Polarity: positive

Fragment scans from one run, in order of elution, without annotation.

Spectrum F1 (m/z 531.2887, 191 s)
531.2889 ... 9999
528.2802 ... 2282
528.7816 ... 1673
520.7997 ... 841
520.2983 ... 839
133.0854 ... 724
529.2852 ... 571
89.0598 ... 566
525.2868 ... 217
481.2625 ... 215

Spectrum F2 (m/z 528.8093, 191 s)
520.2970 ... 9999
133.0855 ... 7707
89.0599 ... 7110
520.8000 ... 5337
177.1118 ... 3288
437.2358 ... 2051
481.2642 ... 1754
393.2110 ... 1693
521.3055 ... 1370
509.3046 ... 1325

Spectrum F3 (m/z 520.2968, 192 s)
133.0852 ... 9999
89.0594 ... 8359
177.1121 ... 5883
393.2109 ... 2605
520.2968 ... 2600
481.2617 ... 1902
509.3079 ... 1533
437.2329 ... 1482
305.1591 ... 1431
221.1379 ... 1251

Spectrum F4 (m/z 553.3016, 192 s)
553.3017 ... 9999
550.2943 ... 2018
550.7972 ... 1304
542.3113 ... 911
542.8118 ... 729
551.2940 ... 644
89.0592 ... 491
133.0854 ... 417
551.7972 ... 297
437.2352 ... 236

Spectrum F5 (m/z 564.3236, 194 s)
133.0852 ... 9999
89.0599 ... 8495
564.3230 ... 3828
177.1117 ... 2595
437.2355 ... 2181
481.2603 ... 2004
525.2836 ... 1787
393.2117 ... 1712
553.3298 ... 1510
87.0427 ... 1286

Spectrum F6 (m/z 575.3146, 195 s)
575.3151 ... 9999
572.3047 ... 1717
572.8109 ... 1130
564.3245 ... 825
564.8251 ... 788
89.0591 ... 522
133.0852 ... 450
573.3178 ... 445
177.1113 ... 296
481.2657 ... 219

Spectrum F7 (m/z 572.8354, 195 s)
564.3229 ... 9999
564.8257 ... 5831
133.0849 ... 5471
89.0588 ... 5239
177.1121 ... 2917
481.2602 ... 1855
565.3234 ... 1637
437.2339 ... 1503
525.2862 ... 1503
393.2083 ... 1489

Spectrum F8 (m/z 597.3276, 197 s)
597.3275 ... 9999
594.3167 ... 1905
594.8216 ... 1143
586.8400 ... 1090
586.3362 ... 939
133.0867 ... 573
595.3453 ... 524
89.0587 ... 353
525.2883 ... 261
177.1114 ... 256

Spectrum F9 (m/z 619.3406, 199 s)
619.3407 ... 9999
616.3316 ... 1883
540.0042 ... 1777
616.8408 ... 1115
608.8506 ... 918
477.9879 ... 854
393.9713 ... 848
617.3558 ... 783
331.9540 ... 727
133.0859 ... 684

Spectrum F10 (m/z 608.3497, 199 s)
133.0849 ... 9999
89.0596 ... 8451
177.1124 ... 3554
608.3502 ... 3388
481.2579 ... 2203
437.2344 ... 1854
569.3197 ... 1780
525.2863 ... 1752
134.0881 ... 1437
597.3557 ... 1402

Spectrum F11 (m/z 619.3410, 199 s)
619.3401 ... 9999
616.3296 ... 1678
540.0078 ... 1540
616.8383 ... 1002
608.3516 ... 969
608.8525 ... 826
617.3578 ... 784
477.9899 ... 754
133.0850 ... 660
393.9722 ... 507

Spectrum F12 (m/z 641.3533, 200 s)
641.3544 ... 9999
638.3447 ... 1693
638.8491 ... 1573
639.3715 ... 1127
630.3646 ... 1109
630.8658 ... 539
89.0611 ... 514
133.0859 ... 446
631.3680 ... 376
525.2849 ... 349

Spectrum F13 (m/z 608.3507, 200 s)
133.0851 ... 9999
89.0599 ... 5053
608.3506 ... 3884
177.1124 ... 3120
526.2942 ... 1433
606.2672 ... 1401
581.3109 ... 1338
349.1826 ... 1242
605.2926 ... 1114
145.0849 ... 1093

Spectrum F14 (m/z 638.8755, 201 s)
630.3606 ... 9999
133.0867 ... 6032
630.8645 ... 5016
177.1100 ... 4115
89.0597 ... 2953
631.3672 ... 2768
637.3135 ... 2063
569.3085 ... 1705
525.2873 ... 1297
636.3930 ... 1260

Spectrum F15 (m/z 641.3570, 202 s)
641.3539 ... 9999
638.3439 ... 1943
638.8702 ... 1727
89.0595 ... 1684
133.0851 ... 1632
630.3594 ... 1476
639.3783 ... 1429
630.8691 ... 1095
177.1122 ... 1016
221.1363 ... 411

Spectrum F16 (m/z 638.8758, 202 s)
133.0850 ... 9999
89.0596 ... 7494
638.8779 ... 6410
177.1109 ... 5410
630.3641 ... 3801
637.3445 ... 3374
637.3140 ... 3105
630.8643 ... 2102
628.3884 ... 1579
87.0472 ... 1553

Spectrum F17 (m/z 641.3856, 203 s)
133.0853 ... 9999
89.0593 ... 6498
177.1122 ... 5152
638.3407 ... 2807
638.8460 ... 2633
638.8857 ... 2288
221.1343 ... 2014
639.3221 ... 1979
265.1642 ... 1806
639.3610 ... 1737

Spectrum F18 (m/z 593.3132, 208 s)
593.3141 ... 9999
307.1673 ... 1822
591.3022 ... 923
349.1812 ... 697
173.0580 ... 627
283.1693 ... 528
133.0485 ... 486
409.2029 ... 449
189.1259 ... 433
131.0483 ... 417

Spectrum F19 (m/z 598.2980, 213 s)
184.0721 ... 9999
598.2996 ... 7753
595.3298 ... 2054
185.0756 ... 1272
596.3295 ... 1235
89.0610 ... 718
595.8151 ... 517
125.0008 ... 512
211.0829 ... 422
177.1130 ... 406

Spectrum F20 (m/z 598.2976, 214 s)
184.0732 ... 9999
598.2967 ... 8554
595.3386 ... 1291
133.0856 ... 1182
596.3171 ... 1042
87.0427 ... 798
89.0581 ... 459
177.1045 ... 429
221.1457 ... 369
429.1713 ... 349

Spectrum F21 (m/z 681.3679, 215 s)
681.3673 ... 9999
679.3511 ... 355
678.4134 ... 282
335.1898 ... 240
679.3058 ... 210
133.0865 ... 204
661.3964 ... 185
679.2407 ... 179
351.2075 ... 176
679.4056 ... 173

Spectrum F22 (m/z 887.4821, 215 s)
887.4825 ... 9999
885.4651 ... 438
885.5173 ... 374
883.5425 ... 278
245.1389 ... 239
884.4822 ... 223
435.2221 ... 211
201.1184 ... 207
884.5338 ... 191
471.1988 ... 175

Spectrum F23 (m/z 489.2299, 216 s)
489.2301 ... 9999
487.2499 ... 4370
133.0839 ... 994
177.1113 ... 384
471.2191 ... 384
431.2197 ... 353
487.2032 ... 318
319.1320 ... 302
89.0584 ... 297
155.1049 ... 236

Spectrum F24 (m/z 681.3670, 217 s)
681.3674 ... 9999
351.2138 ... 408
661.3893 ... 194
678.3561 ... 182
493.2674 ... 161
215.1306 ... 160
679.3823 ... 132
679.3537 ... 120
352.2211 ... 116
216.1354 ... 113

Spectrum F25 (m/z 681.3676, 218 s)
681.3669 ... 9999
678.4042 ... 247
493.2653 ... 130
679.4128 ... 130
351.2169 ... 123
215.1268 ... 105
385.2245 ... 89
149.0590 ... 87
678.3393 ... 84
83.0502 ... 80

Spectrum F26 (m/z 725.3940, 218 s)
725.3930 ... 9999
723.4240 ... 113
723.3770 ... 108
425.2590 ... 90
393.1551 ... 88
722.3002 ... 81
263.0839 ... 79
125.0964 ... 74
189.1169 ... 72
216.1345 ... 72

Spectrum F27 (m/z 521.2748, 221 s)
521.2746 ... 9999
519.2770 ... 4072
133.0849 ... 1473
89.0594 ... 1306
518.2579 ... 1183
501.7802 ... 840
518.7977 ... 808
201.1095 ... 737
501.2728 ... 698
518.7627 ... 666

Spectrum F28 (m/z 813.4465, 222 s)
813.4443 ... 9999
811.4278 ... 226
215.1253 ... 196
809.4791 ... 185
625.3364 ... 119
327.2027 ... 117
413.2148 ... 113
810.5028 ... 108
809.4141 ... 105
810.9628 ... 101

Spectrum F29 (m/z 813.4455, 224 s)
813.4454 ... 9999
809.4960 ... 307
810.4948 ... 142
811.4263 ... 90
215.1254 ... 78
625.3445 ... 76
811.5009 ... 73
413.2126 ... 71
405.2218 ... 59
133.0834 ... 50

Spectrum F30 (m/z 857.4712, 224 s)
857.4728 ... 9999
215.1304 ... 233
216.1341 ... 155
413.2128 ... 152
429.1839 ... 135
177.1142 ... 132
853.4993 ... 130
854.5118 ... 102
669.3656 ... 100
455.1943 ... 97

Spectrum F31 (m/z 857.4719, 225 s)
857.4715 ... 9999
853.5212 ... 314
854.5307 ... 206
215.1263 ... 135
855.4506 ... 123
836.4912 ... 109
669.3621 ... 102
855.5265 ... 97
259.1570 ... 90
133.0864 ... 84

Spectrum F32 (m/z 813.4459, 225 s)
813.4443 ... 9999
809.4888 ... 194
625.3343 ... 162
215.1256 ... 136
811.3953 ... 108
810.4514 ... 89
427.1930 ... 82
133.0847 ... 79
810.4825 ... 71
89.0580 ... 61

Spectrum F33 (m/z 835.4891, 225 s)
215.1284 ... 9999
835.4897 ... 6982
133.0844 ... 3549
259.1521 ... 3318
89.0612 ... 3188
177.1106 ... 2759
817.4729 ... 2457
303.1760 ... 1623
216.1385 ... 1407
125.0954 ... 1063

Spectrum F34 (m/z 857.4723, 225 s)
857.4711 ... 9999
853.5202 ... 366
854.5115 ... 199
669.3626 ... 125
215.1264 ... 100
855.5361 ... 88
216.1309 ... 75
854.4389 ... 65
467.2574 ... 59
855.4563 ... 58

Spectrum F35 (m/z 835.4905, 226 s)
215.1273 ... 9999
835.4890 ... 5317
133.0869 ... 2627
817.4728 ... 2282
259.1543 ... 1950
818.4820 ... 1243
216.1284 ... 1232
177.1124 ... 857
347.2008 ... 857
331.1347 ... 729

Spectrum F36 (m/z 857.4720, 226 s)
857.4701 ... 9999
853.5163 ... 386
854.5137 ... 321
215.1280 ... 144
836.4879 ... 120
669.3661 ... 113
853.4470 ... 101
855.4775 ... 89
855.4522 ... 73
177.1088 ... 70

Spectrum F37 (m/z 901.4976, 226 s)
901.4972 ... 9999
897.5398 ... 369
215.1257 ... 325
898.5437 ... 203
133.0839 ... 187
899.5066 ... 100
259.1514 ... 85
89.0601 ... 78
303.1806 ... 78
216.1272 ... 75

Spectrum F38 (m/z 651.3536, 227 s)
651.3561 ... 9999
649.3354 ... 535
648.3935 ... 375
648.3395 ... 345
184.0714 ... 309
215.1295 ... 262
309.1638 ... 211
635.3970 ... 204
125.0043 ... 196
349.1876 ... 196

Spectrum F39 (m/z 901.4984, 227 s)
901.4968 ... 9999
897.5458 ... 398
898.5431 ... 210
215.1296 ... 123
713.3970 ... 83
216.1291 ... 82
899.5480 ... 77
897.4616 ... 60
133.0863 ... 55

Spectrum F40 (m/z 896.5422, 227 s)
896.5414 ... 9999
215.1271 ... 9379
89.0601 ... 2197
133.0847 ... 2156
303.1783 ... 2008
259.1480 ... 1461
893.4259 ... 1324
216.1329 ... 1219
347.2036 ... 1020
879.5103 ... 757

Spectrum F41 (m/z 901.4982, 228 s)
901.4979 ... 9999
897.5403 ... 349
898.5511 ... 266
880.5298 ... 146
215.1317 ... 142
899.5341 ... 105
133.0865 ... 98
713.3831 ... 84

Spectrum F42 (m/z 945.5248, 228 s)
945.5241 ... 9999
941.5672 ... 327
941.5114 ... 184
943.4998 ... 173
942.5618 ... 169
215.1245 ... 151
758.4259 ... 141
757.4203 ... 117
942.5114 ... 104
216.1285 ... 94

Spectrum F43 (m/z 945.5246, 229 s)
945.5236 ... 9999
941.5712 ... 537
942.5740 ... 290
215.1272 ... 177
216.1311 ... 129
757.4327 ... 102
133.0846 ... 95
943.5666 ... 81
259.1542 ... 75
943.5056 ... 67

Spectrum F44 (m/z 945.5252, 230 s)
945.5238 ... 9999
941.5737 ... 365
215.1280 ... 326
942.5576 ... 198
133.0870 ... 130
943.5168 ... 128
942.4896 ... 116
304.1874 ... 95
943.5781 ... 87
924.5703 ... 78

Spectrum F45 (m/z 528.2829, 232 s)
528.2826 ... 9999
525.2742 ... 1931
215.1276 ... 1782
508.2844 ... 1174
525.7775 ... 1146
526.2787 ... 936
508.7849 ... 852
89.0601 ... 536
171.1008 ... 357
440.2294 ... 353

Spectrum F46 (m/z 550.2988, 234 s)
550.2963 ... 9999
215.1276 ... 2441
547.2889 ... 2363
547.7885 ... 1673
530.2996 ... 1477
530.7994 ... 1002
133.0851 ... 773
548.2938 ... 636
177.1134 ... 539
89.0592 ... 514

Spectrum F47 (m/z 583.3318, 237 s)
215.1270 ... 9999
574.3245 ... 4626
133.0852 ... 2651
580.2971 ... 2337
581.3674 ... 1921
216.1305 ... 1639
89.0600 ... 1600
574.8241 ... 1545
581.3090 ... 1514
575.3301 ... 1341

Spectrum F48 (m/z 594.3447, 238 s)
215.1278 ... 9999
591.3161 ... 6992
591.8194 ... 2990
133.0854 ... 2883
592.3320 ... 2810
574.3220 ... 2673
574.8266 ... 2237
89.0589 ... 1822
216.1304 ... 1527
177.1110 ... 1424

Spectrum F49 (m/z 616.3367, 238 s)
616.3359 ... 9999
215.1276 ... 1775
613.3266 ... 1642
613.8466 ... 1131
614.3522 ... 974
89.0592 ... 850
596.3353 ... 685
596.8452 ... 589
133.0844 ... 565
477.9821 ... 389

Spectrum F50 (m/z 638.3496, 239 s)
638.3492 ... 9999
215.1285 ... 2169
635.3418 ... 2169
636.3718 ... 1649
618.8541 ... 794
618.3506 ... 776
89.0597 ... 736
635.8604 ... 671
619.3550 ... 530
627.8647 ... 484

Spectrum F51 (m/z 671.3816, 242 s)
215.1276 ... 9999
89.0597 ... 4880
662.8799 ... 4614
668.3582 ... 4316
669.3759 ... 2649
586.3329 ... 2142
101.0609 ... 2024
133.0835 ... 1964
275.2010 ... 1875
669.3137 ... 1815

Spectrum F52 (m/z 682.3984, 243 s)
215.1286 ... 9999
679.3748 ... 6692
679.8942 ... 6024
353.2270 ... 4002
680.3761 ... 3775
133.0852 ... 3262
671.3873 ... 2356
662.3781 ... 2265
673.9067 ... 1813
673.3983 ... 1570

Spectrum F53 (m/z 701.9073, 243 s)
215.1291 ... 9999
701.9012 ... 5361
133.0858 ... 4934
699.4109 ... 4316
700.3853 ... 3110
89.0615 ... 2707
693.4033 ... 2707
698.3540 ... 2386
684.3997 ... 2145
177.1155 ... 1636

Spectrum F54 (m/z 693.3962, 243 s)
215.1275 ... 9999
691.3594 ... 4467
133.0851 ... 4011
690.3624 ... 3798
693.3882 ... 3618
216.1322 ... 3403
691.3984 ... 3313
690.8578 ... 2644
351.2214 ... 2219
682.9190 ... 2158

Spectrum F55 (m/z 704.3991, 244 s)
215.1257 ... 9999
701.8895 ... 8196
701.3885 ... 5930
702.3967 ... 4945
89.0614 ... 3771
684.3940 ... 3661
695.4150 ... 3198
177.1152 ... 2760
695.9088 ... 2651
189.1087 ... 1994

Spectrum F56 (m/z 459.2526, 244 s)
459.2560 ... 9999
457.2380 ... 1495
285.0231 ... 1321
426.2478 ... 1029
367.1166 ... 990
201.1483 ... 912
201.0980 ... 854
447.2537 ... 854
456.7671 ... 835
243.1172 ... 796

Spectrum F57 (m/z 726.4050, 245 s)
726.3999 ... 9999
723.9073 ... 4509
724.4164 ... 3784
215.1260 ... 3693
723.3835 ... 3452
177.1136 ... 1134
706.9102 ... 1134
89.0607 ... 1108
706.4030 ... 1057
677.3934 ... 892

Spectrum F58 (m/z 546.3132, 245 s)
543.3124 ... 9999
543.2866 ... 9179
229.1462 ... 7743
199.1300 ... 6987
544.3162 ... 6510
544.2765 ... 6237
87.0428 ... 5894
537.3035 ... 5412
89.0624 ... 4728
221.1463 ... 4659

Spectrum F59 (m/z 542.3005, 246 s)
542.2990 ... 9999
199.1284 ... 3591
539.2830 ... 2124
89.0610 ... 1804
505.3459 ... 1410
540.2903 ... 1354
153.0901 ... 1278
93.0609 ... 1260
540.2557 ... 1165
522.3027 ... 1071

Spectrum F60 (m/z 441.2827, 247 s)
441.2791 ... 9999
439.2336 ... 1556
133.0870 ... 1152
439.2680 ... 956
439.1932 ... 944
165.0880 ... 686
89.0584 ... 674
180.1050 ... 637
151.1073 ... 564
161.0970 ... 527
